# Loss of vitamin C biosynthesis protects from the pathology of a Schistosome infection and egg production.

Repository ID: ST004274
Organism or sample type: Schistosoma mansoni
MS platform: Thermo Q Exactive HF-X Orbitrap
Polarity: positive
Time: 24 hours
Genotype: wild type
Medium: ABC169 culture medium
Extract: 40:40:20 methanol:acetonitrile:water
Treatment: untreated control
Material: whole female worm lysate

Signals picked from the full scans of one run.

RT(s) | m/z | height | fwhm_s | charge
544 | 876.064 | 1.0e5 | 6 | -
544 | 108.044 | 9.3e4 | 16 | -
545 | 496.140 | 1.3e5 | 8 | -
545 | 698.253 | 9.1e4 | 6 | -
545 | 101.071 | 8.4e4 | 9 | -
545 | 247.093 | 7.9e4 | 11 | -
546 | 451.165 | 2.4e5 | 14 | -
546 | 950.707 | 1.8e5 | 24 | -
546 | 253.008 | 1.7e5 | 10 | -
546 | 319.160 | 1.6e5 | 10 | -
546 | 875.423 | 1.4e5 | 11 | -
546 | 832.037 | 1.1e5 | 7 | -
546 | 127.039 | 8.8e4 | 11 | -
546 | 313.175 | 7.8e4 | 23 | -
546 | 427.997 | 6.5e4 | 9 | -
546 | 167.081 | 6.2e4 | 10 | -
546 | 77.823 | 5.2e4 | 10 | -
547 | 291.129 | 1.0e6 | 10 | 1
547 | 97.028 | 9.5e5 | 21 | -
547 | 963.166 | 5.0e5 | 5 | -
547 | 428.018 | 4.0e5 | 8 | -
547 | 160.060 | 2.8e5 | 18 | -
547 | 962.961 | 2.7e5 | 15 | 2
547 | 875.787 | 1.9e5 | 17 | -
547 | 427.869 | 1.6e5 | 13 | 3
547 | 248.052 | 1.5e5 | 7 | -
547 | 239.094 | 1.3e5 | 21 | -
547 | 231.026 | 1.2e5 | 8 | -
547 | 567.968 | 1.0e5 | 9 | -
547 | 589.949 | 9.5e4 | 13 | -
547 | 899.026 | 9.2e4 | 11 | -
547 | 993.385 | 7.7e4 | 10 | -
548 | 639.122 | 6.0e5 | 9 | 1
548 | 212.101 | 3.8e5 | 19 | -
548 | 146.980 | 2.9e5 | 78 | -
548 | 212.090 | 2.7e5 | 10 | -
548 | 950.929 | 2.6e5 | 8 | -
548 | 194.084 | 2.0e5 | 24 | -
548 | 137.045 | 1.9e5 | 10 | -
548 | 349.053 | 1.6e5 | 13 | -
548 | 875.966 | 1.3e5 | 10 | -
548 | 877.781 | 1.2e5 | 9 | -
548 | 951.376 | 1.0e5 | 7 | -
548 | 811.601 | 9.0e4 | 14 | -
548 | 95.085 | 8.6e4 | 38 | -
548 | 895.257 | 8.2e4 | 11 | -
550 | 213.098 | 2.3e6 | 29 | -
550 | 136.061 | 2.2e6 | 15 | -
550 | 465.991 | 9.0e5 | 13 | 1
550 | 192.032 | 7.0e5 | 10 | -
550 | 506.012 | 2.5e5 | 13 | -
550 | 261.036 | 2.5e5 | 15 | -
550 | 875.691 | 2.4e5 | 9 | -
550 | 962.863 | 2.2e5 | 16 | 2
550 | 487.973 | 2.2e5 | 16 | -
550 | 963.261 | 2.1e5 | 17 | -
550 | 140.010 | 1.8e5 | 9 | -
550 | 547.981 | 1.6e5 | 9 | -
550 | 994.392 | 1.4e5 | 22 | -
550 | 81.033 | 1.4e5 | 25 | -
550 | 876.147 | 1.3e5 | 11 | -
550 | 1002.731 | 1.1e5 | 8 | -
550 | 893.019 | 1.1e5 | 7 | -
550 | 488.001 | 1.0e5 | 14 | -
550 | 373.097 | 9.7e4 | 21 | -
550 | 168.068 | 9.5e4 | 19 | -
550 | 212.075 | 7.4e4 | 9 | -
550 | 403.179 | 5.6e4 | 18 | -
551 | 855.064 | 1.2e6 | 10 | 1
551 | 877.045 | 4.4e5 | 10 | 1
551 | 491.031 | 4.1e5 | 13 | 1
551 | 146.026 | 2.1e5 | 10 | -
551 | 397.144 | 1.8e5 | 14 | -
551 | 107.007 | 1.8e5 | 10 | -
551 | 362.129 | 1.7e5 | 6 | -
551 | 100.021 | 1.2e5 | 22 | -
551 | 199.107 | 1.2e5 | 46 | -
551 | 963.667 | 1.1e5 | 13 | -
551 | 107.009 | 9.3e4 | 16 | -
552 | 428.050 | 5.7e5 | 11 | -
552 | 278.063 | 2.8e5 | 9 | -
552 | 212.038 | 2.6e5 | 6 | -
552 | 428.058 | 2.1e5 | 13 | -
552 | 212.152 | 2.0e5 | 31 | -
552 | 419.314 | 1.6e5 | 70 | -
552 | 87.055 | 8.3e4 | 14 | -
552 | 994.278 | 8.2e4 | 14 | -
553 | 214.090 | 1.2e6 | 29 | -
553 | 98.984 | 5.4e5 | 43 | -
553 | 212.089 | 5.1e5 | 10 | 1
553 | 134.117 | 2.6e5 | 17 | -
553 | 214.098 | 2.0e5 | 11 | -
553 | 216.122 | 1.5e5 | 18 | -
553 | 212.113 | 1.2e5 | 10 | -
553 | 101.071 | 1.2e5 | 36 | -
553 | 370.294 | 1.2e5 | 6 | -
553 | 309.165 | 1.1e5 | 15 | -
553 | 111.044 | 1.0e5 | 26 | -
553 | 950.597 | 9.6e4 | 13 | -
553 | 116.047 | 9.5e4 | 41 | -
